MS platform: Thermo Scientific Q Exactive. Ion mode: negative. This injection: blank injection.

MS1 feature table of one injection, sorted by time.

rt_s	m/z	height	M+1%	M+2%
545	141.070	1.3e5	-	-
545	119.076	4.6e4	-	-
545	155.064	3.4e4	-	-
545	95.010	2.8e4	-	-
545	167.038	2.3e4	-	-
546	124.004	2.8e4	-	-
546	173.957	2.4e4	-	-
549	130.087	8.5e4	-	-
549	130.041	2.5e4	-	-
550	94.951	2.7e4	-	-
550	154.940	3.1e4	-	-
550	119.061	2.1e4	-	-
551	117.004	6.7e4	-	-
552	141.072	8.3e4	-	-
552	119.078	2.9e4	-	-
552	147.025	2.5e4	-	-
553	86.997	2.2e4	-	-
553	265.904	2.6e4	-	-
554	147.022	3.7e4	-	-
554	155.064	2.9e4	-	-
555	146.910	2.6e4	-	-
555	95.010	2.5e4	-	-
556	140.965	8.8e4	-	-
556	118.995	3.0e4	-	-
556	246.898	2.5e4	-	-
556	154.941	2.1e4	-	-
558	124.004	3.0e4	-	-
558	140.963	1.3e5	-	-
558	464.858	2.8e4	-	-
559	150.016	2.4e4	-	-
560	141.072	1.1e5	-	-
560	117.004	7.2e4	-	-
560	91.030	4.8e4	-	-
560	155.065	2.5e4	-	-
562	124.004	2.9e4	-	-
562	147.024	3.5e4	-	-
563	289.948	8.6e4	-	-
563	329.883	3.1e4	-	-
565	124.004	3.0e4	-	-
566	141.072	1.1e5	-	-
